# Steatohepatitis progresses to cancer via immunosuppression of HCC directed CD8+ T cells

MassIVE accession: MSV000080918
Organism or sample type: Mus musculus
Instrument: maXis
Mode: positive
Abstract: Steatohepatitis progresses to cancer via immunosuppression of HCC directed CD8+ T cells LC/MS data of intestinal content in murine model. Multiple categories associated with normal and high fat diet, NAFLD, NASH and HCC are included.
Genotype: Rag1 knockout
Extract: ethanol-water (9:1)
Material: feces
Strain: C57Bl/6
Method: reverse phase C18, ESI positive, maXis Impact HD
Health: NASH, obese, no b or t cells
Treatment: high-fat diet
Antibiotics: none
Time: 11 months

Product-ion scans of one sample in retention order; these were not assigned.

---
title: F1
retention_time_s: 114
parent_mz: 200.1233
mz: [86.0946,88.0350,97.0293,114.0898,120.0820,127.0607,128.1434,131.0520,135.0914,137.0839,138.0946,140.0515,142.0082,152.1075,156.9867,168.1226,177.1212,188.0824,191.1158,194.9909,196.0745,200.1239]
intensity: [15,10,8,10,27,11,8,9,15,10,31,11,8,9,11,17,79,14,21,9,9,100]

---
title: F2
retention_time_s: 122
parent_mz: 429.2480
mz: [136.0828,197.0931,205.0973,209.1303,211.1065,217.1119,218.1391,225.0891,229.1018,231.0554,239.1082,257.1148,313.1329,314.1646,316.1620,356.1816,409.2192,412.2255,427.1846,427.2289,427.2545,429.2455]
intensity: [3,7,4,3,7,4,4,11,4,4,6,3,3,4,14,8,13,8,4,14,15,100]

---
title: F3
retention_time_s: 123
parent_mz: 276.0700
mz: [86.0976,110.0721,116.0716,130.0530,132.0843,136.0767,152.0774,159.0928,162.0602,175.1086,177.0061,180.0642,186.1256,194.0806,195.0238,209.0849,258.0620,258.1391,267.1346,272.1594,274.1524,276.0719]
intensity: [20,12,17,8,11,9,16,9,8,10,9,10,8,10,9,8,14,9,8,8,8,100]

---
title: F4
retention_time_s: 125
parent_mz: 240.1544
mz: [83.0122,108.0445,110.0714,116.0725,123.1144,135.0974,136.0504,138.0615,166.0592,177.0925,182.1569,183.1108,193.1671,197.1333,198.0304,209.0951,209.1683,223.1647,230.1153,232.1356,234.1237,240.1539]
intensity: [5,5,23,4,9,4,5,8,10,5,7,5,4,5,5,5,12,7,5,8,8,100]

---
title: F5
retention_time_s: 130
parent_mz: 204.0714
mz: [88.0322,117.0605,123.0816,129.0377,130.0504,133.0320,140.1390,143.0769,149.1404,151.0657,158.0641,160.0515,167.0711,168.0612,185.0855,187.0916,187.1338,188.0654,189.1234,196.1165,199.0391,204.0721]
intensity: [7,7,11,9,22,8,8,8,9,7,7,7,24,18,16,8,10,9,7,9,9,100]

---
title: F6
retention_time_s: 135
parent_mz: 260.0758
mz: [86.0936,116.0726,120.0823,129.1054,133.0146,146.0635,159.0898,161.0051,165.0350,171.1128,175.1236,192.0853,199.1077,200.0669,203.1585,209.0820,213.1274,231.1086,236.1704,241.1097,249.0702,260.0767]
intensity: [7,16,18,7,4,7,4,5,4,6,6,7,4,4,4,5,7,4,5,5,4,100]

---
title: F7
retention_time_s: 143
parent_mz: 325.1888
mz: [110.0713,129.1043,136.0776,153.1022,163.0865,180.1161,181.1006,181.1377,183.1564,191.0777,208.1126,211.1501,213.1259,215.1391,219.0911,229.1561,247.0496,262.1556,296.1990,308.1592,323.1698,325.1917]
intensity: [15,22,20,11,20,31,27,26,14,15,28,37,18,34,14,52,13,26,19,18,28,100]

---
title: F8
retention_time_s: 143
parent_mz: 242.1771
mz: [76.0363,81.0678,86.0951,103.0596,110.0700,116.0707,129.1029,132.1039,145.0900,149.0649,155.0709,172.1175,193.0870,195.0163,197.0668,198.1055,210.0827,212.1556,215.0941,225.1037,226.0997,242.1777]
intensity: [8,7,9,7,7,7,7,9,7,8,11,8,8,7,15,9,8,8,9,10,7,100]

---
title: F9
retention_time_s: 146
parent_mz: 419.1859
mz: [86.0928,116.0725,120.0829,129.1062,173.0939,188.0915,274.1274,275.2135,276.1935,285.1385,286.1512,296.1353,307.1855,321.2186,334.1611,337.2093,339.2274,340.2298,416.7381,417.1668,417.2201,419.1844]
intensity: [6,22,13,6,6,6,6,13,20,6,6,6,7,25,7,7,100,11,6,12,21,8]

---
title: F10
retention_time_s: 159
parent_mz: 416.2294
mz: [86.0958,116.0737,123.1153,127.0843,137.0442,145.0507,158.9981,159.0651,202.1089,203.1115,213.1613,216.1248,225.1245,228.1225,251.1008,261.0789,279.0932,300.1302,301.1611,378.2362,414.1715,416.2296]
intensity: [6,12,13,7,10,15,6,6,35,7,6,18,6,9,7,10,16,13,7,6,9,100]

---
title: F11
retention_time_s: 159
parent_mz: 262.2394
mz: [85.0122,87.0592,102.0379,116.0713,123.1169,129.1061,142.1298,143.0284,156.0725,158.1161,166.0845,167.0274,206.1709,207.1035,208.1390,215.1245,217.9973,221.1428,227.1412,245.2248,259.0759,262.2394]
intensity: [3,4,13,5,3,4,3,4,3,3,3,3,4,4,3,8,3,3,4,3,3,100]

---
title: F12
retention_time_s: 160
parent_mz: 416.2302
mz: [86.0937,116.0720,130.0506,137.0452,143.1212,146.0608,159.0685,202.1088,205.1151,215.1427,216.1266,223.1142,226.0868,261.0785,263.1463,279.1005,289.1197,294.1245,300.1348,396.1853,405.2388,416.2306]
intensity: [12,27,10,16,11,15,11,48,12,11,35,15,12,21,18,12,11,12,12,12,15,100]

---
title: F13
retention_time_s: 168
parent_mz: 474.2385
mz: [116.0718,120.0802,123.1160,170.1257,175.1198,182.0825,197.0912,203.0540,213.1260,216.1254,217.1278,247.1532,260.1178,284.1188,332.1351,357.1611,405.1876,456.1399,459.1266,472.2190,472.2596,474.2356]
intensity: [26,21,29,13,13,17,14,20,18,23,16,18,15,13,13,15,13,14,12,17,20,100]

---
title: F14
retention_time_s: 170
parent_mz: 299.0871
mz: [116.0675,132.1044,140.0731,143.1201,162.0382,167.0622,171.1151,173.0312,187.0686,199.1173,213.0506,214.0530,222.1161,223.1304,228.0962,229.0999,239.0281,242.1728,255.0966,255.1313,259.1273,299.0882]
intensity: [5,5,4,17,5,4,16,7,6,4,19,9,8,4,4,4,5,4,35,8,5,100]

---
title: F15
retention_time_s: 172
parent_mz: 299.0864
mz: [82.0637,86.0950,117.0726,121.0863,123.1147,167.0622,182.0825,207.0933,213.0481,219.0187,228.1056,242.1056,255.0998,255.1401,256.1087,266.1316,276.3440,281.1095,291.1295,297.1697,297.1887,299.0854]
intensity: [6,6,8,6,6,5,8,5,17,5,7,7,22,6,7,6,6,6,5,6,8,100]

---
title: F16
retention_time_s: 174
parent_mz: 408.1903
mz: [116.0695,139.0496,147.1125,167.0855,177.0329,182.0581,194.0582,211.1155,213.1297,215.1335,220.1110,243.1436,248.1035,263.1432,265.1298,293.1251,294.1309,295.1428,357.2278,381.2170,406.1938,406.2366]
intensity: [52,21,26,16,18,21,17,21,20,16,18,27,100,22,99,62,34,52,20,16,38,24]

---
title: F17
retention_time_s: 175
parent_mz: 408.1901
mz: [116.0703,132.1043,157.0656,165.0280,175.0866,177.0293,182.0569,213.1267,215.0844,220.1087,231.1155,243.1343,248.1024,263.1332,265.1309,277.1181,293.1236,294.1277,295.1407,360.1918,406.1932,406.2397]
intensity: [58,19,16,21,21,25,30,17,17,35,16,37,100,24,48,21,48,20,20,20,37,24]

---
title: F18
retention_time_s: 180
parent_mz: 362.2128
mz: [86.0955,104.0512,120.0806,132.1074,183.0960,187.0900,213.1031,213.1259,215.1451,218.1496,231.0714,231.1193,245.1290,247.1488,263.1418,271.1211,273.1262,315.1448,345.1515,360.1393,360.1943,362.2116]
intensity: [9,31,15,10,16,8,11,29,9,8,9,23,21,8,19,8,12,9,9,12,26,100]

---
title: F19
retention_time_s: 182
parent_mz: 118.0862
mz: [101.0548,118.0865]
intensity: [5,100]

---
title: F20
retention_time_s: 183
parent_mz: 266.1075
mz: [113.0915,122.0573,125.0729,134.0466,137.0739,138.1036,142.0857,165.0231,165.0970,168.0742,170.1016,175.9837,179.0756,182.0492,191.0811,195.1130,200.1013,207.1043,221.1246,239.1394,248.0987,266.1086]
intensity: [11,12,10,13,8,9,16,15,8,10,11,9,9,35,8,13,9,11,21,92,10,100]

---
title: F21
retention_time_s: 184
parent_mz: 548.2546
mz: [104.0509,116.0732,136.0774,166.0875,175.0888,201.1057,213.1233,229.0989,298.1842,302.1528,320.1585,417.2071,418.2281,427.0982,446.2527,466.2588,471.1939,526.9932,545.2706,546.2448,546.2943,548.2601]
intensity: [10,14,12,10,16,15,23,12,9,10,15,10,12,13,9,11,9,10,10,23,13,100]

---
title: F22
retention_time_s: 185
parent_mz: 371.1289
mz: [118.0671,126.0930,131.0866,141.0711,148.0776,166.0877,167.0920,172.0798,225.0861,228.0324,229.0381,239.0867,247.0895,273.1593,291.1719,292.1434,292.1759,352.1230,352.1805,352.8249,369.1621,369.2244]
intensity: [2,3,2,3,28,100,7,3,2,7,3,3,2,11,47,2,8,4,2,2,2,3]

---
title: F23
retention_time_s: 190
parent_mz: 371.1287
mz: [116.0705,120.0825,144.0846,148.0768,165.0504,166.0541,166.0870,167.0899,205.1073,208.0565,228.0360,241.1041,255.1675,259.1505,273.1629,274.1650,291.1719,292.1754,333.1940,335.2220,369.2116,371.1310]
intensity: [4,3,3,17,3,4,100,6,3,3,7,3,3,3,10,3,72,14,3,3,3,8]

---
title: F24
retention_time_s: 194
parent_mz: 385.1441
mz: [116.0738,120.0796,124.0760,138.0939,180.1033,181.1061,197.1262,245.1270,260.0603,273.1257,303.1717,304.1746,305.1739,383.2150,385.1430]
intensity: [2,4,14,2,82,8,1,1,1,1,100,19,3,2,2]

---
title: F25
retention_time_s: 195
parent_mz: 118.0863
mz: [117.0763,118.0605,118.0861]
intensity: [9,15,100]

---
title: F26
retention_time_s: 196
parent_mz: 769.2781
mz: [124.0776,180.1030,181.1025,265.1772,303.1705,304.1721,305.1768,325.1538,378.1986,385.1439,388.1859,410.1678,411.1685,412.1721,420.2063,453.1462,561.1618,605.3394,606.3327,687.2829,688.2939,769.2878]
intensity: [4,68,13,4,100,18,5,8,5,20,8,26,7,5,5,4,4,14,5,9,7,7]

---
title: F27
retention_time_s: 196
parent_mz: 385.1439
mz: [86.0956,114.0580,116.0697,120.0790,124.0769,126.0551,162.0958,175.1230,180.1033,181.1075,213.1248,214.1293,225.1222,227.1471,245.1279,260.0579,273.1239,303.1720,304.1731,365.2040,383.2017,385.1408]
intensity: [1,2,9,3,7,2,2,1,66,5,2,1,1,1,6,2,6,100,13,1,2,2]

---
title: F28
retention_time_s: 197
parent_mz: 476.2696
mz: [84.0439,86.0950,88.0378,121.0629,130.0500,131.0550,143.0873,171.0823,180.1028,197.1342,229.1553,243.1283,303.1729,304.1778,311.2076,313.1225,459.2712,473.2389,474.1926,474.2334,474.2828,476.2660]
intensity: [10,5,4,4,100,6,4,9,11,5,7,4,6,5,6,5,5,5,5,4,6,31]

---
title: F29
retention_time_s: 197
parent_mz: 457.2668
mz: [116.0720,130.0508,166.0851,211.1033,215.1407,229.1535,243.1353,263.1475,270.1465,287.1358,297.0601,303.1693,334.1476,342.2025,343.1972,344.1648,360.1889,438.1725,455.1838,455.2332,455.2810,457.2737]
intensity: [77,24,20,24,100,20,73,43,21,19,19,21,25,95,32,23,21,20,22,19,23,75]

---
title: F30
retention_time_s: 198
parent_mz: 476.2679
mz: [86.0965,120.0807,125.0739,130.0497,131.0535,153.0665,180.1069,198.0542,215.1429,227.0929,229.1535,247.0863,259.1092,273.1494,303.1719,357.0956,375.1034,388.1730,473.2442,473.2793,474.2729,476.2644]
intensity: [5,9,4,100,11,5,12,5,5,5,4,4,5,4,6,5,5,5,6,4,7,24]

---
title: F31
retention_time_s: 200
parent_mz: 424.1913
mz: [116.0720,121.0896,124.0767,173.1308,179.1061,180.1043,181.1050,192.0921,246.1124,250.1687,254.0724,279.1740,303.1708,304.1759,305.1771,341.1263,359.1214,377.1349,422.1649,422.2277,422.2823,424.1881]
intensity: [9,5,16,4,6,100,9,4,5,4,11,4,99,28,5,5,5,8,5,7,5,7]

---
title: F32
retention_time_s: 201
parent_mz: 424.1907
mz: [86.0968,99.0469,124.0781,171.0807,180.1024,181.1065,202.1235,213.1230,236.0574,253.1017,254.0760,272.0832,303.1740,304.1772,359.1310,360.1342,377.1422,406.1849,408.2271,422.2144,422.2673,424.1929]
intensity: [12,7,8,6,100,11,6,10,6,6,5,11,97,28,8,7,9,5,7,6,6,6]

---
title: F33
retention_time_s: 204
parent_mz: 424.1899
mz: [86.0944,116.0728,124.0758,138.0933,141.0703,172.0951,180.1029,181.1138,266.0995,289.1833,291.2004,298.0983,303.1720,304.1673,316.1292,327.1329,328.1410,353.2693,389.2868,406.2659,422.2372,424.1878]
intensity: [5,16,18,10,7,5,100,12,6,6,11,6,84,11,6,13,13,8,5,8,9,41]

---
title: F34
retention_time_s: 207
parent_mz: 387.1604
mz: [116.0757,120.0807,121.0873,124.0776,126.0877,134.0980,135.0994,180.1024,181.1083,193.0877,195.1214,213.1241,245.1314,255.1585,273.1296,293.1937,303.1723,304.1714,305.1860,306.1884,359.7077,385.1833]
intensity: [6,7,4,5,3,18,4,100,8,3,6,4,6,3,5,3,35,6,15,4,3,4]

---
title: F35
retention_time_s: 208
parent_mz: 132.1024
mz: [86.0954,132.1012]
intensity: [59,100]

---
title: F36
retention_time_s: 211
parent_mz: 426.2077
mz: [83.0870,116.0694,121.0864,133.0314,180.1035,181.1068,186.0969,213.1199,247.1716,266.1011,303.1705,305.1896,306.1884,307.1894,327.1376,373.1990,389.2756,407.1290,408.1709,424.1119,424.1898,426.2097]
intensity: [2,5,2,2,100,10,2,2,2,3,3,49,5,2,2,3,2,2,2,2,13,7]

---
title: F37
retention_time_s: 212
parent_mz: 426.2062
mz: [124.0813,131.0855,132.1022,138.0971,180.1035,181.1050,195.1412,224.0853,244.1219,266.0919,268.1263,295.1679,305.1376,305.1870,306.1972,353.2359,354.2470,371.2550,389.2677,424.0959,424.1893,424.2788]
intensity: [3,3,3,5,100,6,3,4,3,4,3,3,4,45,4,4,3,5,6,3,12,8]

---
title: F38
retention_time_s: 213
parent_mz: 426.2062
mz: [120.0805,126.0917,138.0925,147.0549,180.1036,181.0833,181.1062,231.1808,281.1121,283.1156,305.1891,306.1835,308.0971,327.6700,335.2347,352.2375,370.2475,371.2669,406.2797,424.1024,424.1876,424.2428]
intensity: [8,5,5,5,100,6,14,6,5,5,60,6,4,5,6,5,5,8,6,5,11,6]

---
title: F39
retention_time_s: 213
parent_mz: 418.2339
mz: [86.0931,107.0855,120.0820,138.0514,188.0778,213.1640,224.1289,227.1196,235.1082,238.1579,255.1121,271.2017,275.1771,294.1611,295.1575,321.1805,331.2116,398.1751,399.1743,416.2910,416.7089,418.2315]
intensity: [5,4,3,4,4,5,5,10,5,3,4,3,4,6,5,19,3,10,5,5,4,100]

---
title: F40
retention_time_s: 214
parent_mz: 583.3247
mz: [126.1297,129.1029,136.0780,157.0798,180.1030,185.0714,213.0669,213.1244,244.0957,256.1444,257.0942,282.1229,316.1655,403.1720,413.2173,450.5305,452.2367,457.1275,487.1564,581.2578,581.3289,583.3271]
intensity: [7,11,7,5,9,13,8,7,7,6,6,24,9,7,16,5,6,7,5,7,7,100]

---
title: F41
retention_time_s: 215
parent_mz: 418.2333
mz: [86.0949,138.0530,151.1175,158.0600,166.0907,224.1286,227.1190,228.1202,235.1044,255.1155,273.1630,283.1110,286.1776,294.1614,321.1836,398.1135,398.1698,399.1759,400.2129,402.2322,416.2198,418.2330]
intensity: [4,4,4,4,4,6,36,7,4,16,4,6,4,4,10,4,27,6,6,5,6,100]

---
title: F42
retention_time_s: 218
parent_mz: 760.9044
mz: [159.1106,201.1276,213.1272,219.1339,227.1237,229.1179,255.1158,292.2044,333.1894,336.1944,364.1830,365.1895,381.1901,398.1764,418.1948,418.2350,419.2491,438.1678,457.2551,702.3665,758.3482,760.9006]
intensity: [20,53,32,47,38,22,48,29,19,24,99,34,30,52,23,39,22,19,22,28,19,100]

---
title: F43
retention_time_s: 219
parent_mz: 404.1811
mz: [116.0699,136.0783,138.0511,145.1026,146.0944,175.0498,191.1372,202.1243,230.1178,241.1808,271.2137,287.1362,287.2123,358.1707,366.1865,369.2395,386.1642,387.1784,387.2493,402.1653,402.2045,404.1791]
intensity: [7,7,10,12,9,9,9,31,30,9,8,13,12,8,7,15,14,13,11,11,35,100]

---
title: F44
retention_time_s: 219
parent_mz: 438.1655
mz: [116.0731,157.0994,159.1193,180.1034,189.1092,196.1079,199.1525,211.1373,229.1535,251.1814,269.1896,287.1983,292.2003,300.1575,303.1685,326.2170,336.1923,351.2432,369.2427,420.1654,436.2330,438.1652]
intensity: [18,18,17,52,16,18,27,25,48,35,52,17,15,16,22,20,17,20,20,22,28,100]

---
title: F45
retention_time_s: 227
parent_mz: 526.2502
mz: [86.0955,104.0530,133.0345,150.0589,157.1022,159.0939,180.1059,181.1003,196.1322,201.0714,261.1111,279.2347,303.1744,304.1759,328.1710,523.2379,523.2901,523.3755,524.2228,524.3433,524.3845,526.2498]
intensity: [8,8,23,100,5,7,12,6,8,7,6,12,13,6,6,7,10,12,6,6,5,8]

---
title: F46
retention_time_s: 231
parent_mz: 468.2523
mz: [148.0771,152.0681,166.0865,180.1023,189.1128,211.1283,212.1331,269.1341,272.1483,277.2195,285.1588,343.1609,344.1205,344.1748,345.1820,346.1881,449.1467,465.3044,466.1869,466.2320,466.3169,468.2494]
intensity: [6,8,19,11,6,11,18,8,6,8,25,13,6,54,100,21,6,6,8,7,21,75]

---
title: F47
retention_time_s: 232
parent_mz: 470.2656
mz: [99.0832,156.0776,180.1052,184.1002,212.0923,212.1286,268.1323,271.1482,272.1551,278.2219,285.1658,343.1691,344.1733,345.1801,346.1804,433.2812,451.2791,452.2171,467.3019,468.2553,468.3131,470.2640]
intensity: [4,5,8,6,4,4,5,6,5,5,4,4,35,57,6,6,5,4,5,18,11,100]

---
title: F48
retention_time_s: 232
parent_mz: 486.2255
mz: [108.0440,116.0726,138.0925,155.0847,156.0791,168.0675,182.0789,203.0495,239.1788,241.0768,243.0791,261.0964,304.1126,345.1469,346.1602,349.1386,350.1426,441.1958,483.2537,484.2143,484.3027,486.2310]
intensity: [12,11,15,11,10,29,20,64,10,13,19,16,12,84,10,100,22,10,11,10,28,53]

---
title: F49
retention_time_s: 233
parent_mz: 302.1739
mz: [99.0783,110.0696,124.0778,127.0753,138.0336,138.0921,141.1273,143.0832,151.0985,170.0929,180.1046,186.0954,208.1057,211.1413,221.0982,221.1533,255.1397,257.1323,257.1540,263.1609,265.1764,283.1923]
intensity: [29,36,58,23,21,26,24,26,23,24,100,34,26,47,49,41,34,31,45,28,23,48]

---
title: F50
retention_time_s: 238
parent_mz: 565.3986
mz: [109.0275,131.0586,158.0949,221.0887,226.1139,226.1546,254.0622,262.0857,283.1037,303.1721,324.1395,384.1191,388.1953,438.2887,451.1560,484.3090,503.4053,545.2025,556.2842,563.3043,563.3574,565.3966]
intensity: [4,4,3,3,3,4,4,5,3,4,3,3,5,4,4,3,4,3,5,5,6,100]

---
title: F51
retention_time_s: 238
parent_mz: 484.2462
mz: [125.0762,148.0823,180.1045,203.0547,223.1444,241.1379,243.0753,286.1323,299.1377,323.1389,342.1517,345.1431,359.1624,360.1671,361.1417,402.2888,431.2941,466.2550,481.2752,482.2395,482.2815,484.2434]
intensity: [6,6,7,7,11,8,7,6,7,7,6,24,100,22,9,6,7,7,7,8,9,72]

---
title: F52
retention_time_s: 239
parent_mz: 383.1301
mz: [116.0702,126.1346,127.0613,161.1001,211.0898,214.1429,215.1229,227.1280,241.1341,242.1445,243.1471,255.1520,257.1682,259.1464,270.1915,273.1631,301.1010,301.1566,302.1582,303.1607,349.1984,381.1910]
intensity: [2,3,2,2,2,2,2,3,4,3,3,2,2,3,2,15,4,100,17,4,3,5]

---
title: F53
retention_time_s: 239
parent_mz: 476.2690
mz: [84.0436,116.0773,122.0692,126.0221,130.0510,131.0545,169.1037,179.0934,183.1200,217.1361,229.0744,230.1247,239.1811,245.1061,329.2126,337.2583,451.1697,453.1669,462.2697,473.2575,474.2567,476.2697]
intensity: [5,6,4,6,100,8,4,6,5,5,5,5,5,21,6,6,15,6,9,6,11,34]

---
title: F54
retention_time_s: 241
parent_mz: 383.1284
mz: [143.0874,188.1080,198.1319,201.1394,212.0961,212.1548,213.1398,214.1517,222.1243,227.1183,228.1179,241.1382,242.1405,273.1620,301.1562,302.1609,303.1682,303.2020,333.2429,381.1976,381.2178,383.1310]
intensity: [3,3,3,3,3,3,6,3,3,7,3,3,5,10,100,12,4,3,3,5,4,14]

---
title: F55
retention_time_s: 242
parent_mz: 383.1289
mz: [126.1273,147.1167,200.1347,213.1318,213.1451,214.1528,221.1946,227.1158,241.0615,241.1302,259.1438,269.1888,273.1610,274.1583,277.0630,301.1565,302.1591,331.2201,367.2220,381.1689,381.2039,383.1266]
intensity: [4,4,3,3,4,6,3,4,3,3,5,5,21,4,3,100,16,3,3,4,6,10]

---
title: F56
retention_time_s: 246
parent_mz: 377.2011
mz: [93.0689,95.0835,107.0530,113.0612,125.0982,151.1084,161.1331,163.1115,172.1122,179.1443,209.1202,227.1305,245.1417,253.1983,269.1937,275.1049,277.2188,278.2269,295.2237,339.1809,339.2347,375.2628]
intensity: [20,31,24,24,21,23,18,24,17,20,29,35,100,19,18,20,85,18,28,19,59,24]

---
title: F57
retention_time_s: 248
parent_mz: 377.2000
mz: [120.0826,121.1044,135.1173,139.1105,147.1203,163.1157,179.1469,181.1230,209.1221,227.1304,245.1120,245.1401,246.1435,252.1213,269.1536,277.2172,293.1931,295.2303,339.1923,361.2362,375.2361,377.1979]
intensity: [20,24,21,19,25,25,21,24,19,41,20,100,19,19,19,65,18,74,35,40,21,25]

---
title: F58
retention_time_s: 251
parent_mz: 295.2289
mz: [81.0678,83.0858,95.0848,96.0802,124.0759,125.0843,126.0912,179.1432,182.0899,200.1201,211.1221,215.0674,232.1180,241.1317,253.1972,259.1454,277.1564,277.2151,278.2226,284.1602,293.2162,295.2322]
intensity: [21,37,29,23,43,71,100,33,24,35,37,21,74,64,24,32,21,38,26,25,27,34]

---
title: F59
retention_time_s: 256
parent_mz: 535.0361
mz: [158.1182,180.1019,183.9534,188.0787,192.0403,201.9658,211.1493,213.1274,294.9456,300.9951,302.9909,303.9900,319.9931,346.9809,348.9785,349.9780,429.2232,453.2342,465.2506,532.2816,532.3428,535.0317]
intensity: [13,18,19,18,7,12,8,8,10,18,100,28,13,13,43,14,9,8,9,18,10,80]

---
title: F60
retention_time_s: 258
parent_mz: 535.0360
mz: [142.0701,144.0867,158.1197,180.1049,183.9549,187.1485,188.0780,278.9956,293.9554,294.9380,302.9910,303.9880,305.1875,347.9617,348.9792,447.2456,465.2491,466.2615,491.0411,532.2845,533.2883,535.0349]
intensity: [11,14,11,13,23,9,46,12,13,10,39,11,9,11,40,14,12,9,11,13,11,100]

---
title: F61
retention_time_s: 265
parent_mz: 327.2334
mz: [99.0791,119.0844,133.1065,135.1161,147.1191,155.0704,157.1032,183.1166,191.1443,197.1356,223.1319,225.1754,237.0713,251.1789,253.1964,261.1914,299.2596,306.0931,308.2003,312.1319,325.1986,327.2358]
intensity: [15,34,15,33,26,14,17,29,17,21,27,18,14,18,50,16,19,15,16,17,59,100]

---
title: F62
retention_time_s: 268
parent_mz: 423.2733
mz: [145.1064,180.1047,183.1205,202.0863,215.1845,320.1139,333.2274,341.2401,351.2332,367.2242,369.2380,370.2421,371.2622,385.2315,387.2569,388.2564,403.2558,405.2581,406.2794,421.1467,421.2547,423.2744]
intensity: [22,19,22,19,20,20,29,22,100,28,59,25,22,35,59,21,20,87,39,21,67,94]

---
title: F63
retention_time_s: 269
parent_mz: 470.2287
mz: [86.0962,99.0798,180.1045,185.1057,213.1057,213.1571,223.0780,285.1294,317.1500,327.1379,345.1470,346.1548,347.1578,369.1933,431.3009,433.3370,454.2353,467.2537,467.2826,468.2724,468.3174,470.2314]
intensity: [8,7,6,5,7,6,5,8,7,5,100,8,8,6,5,9,6,6,8,7,9,34]
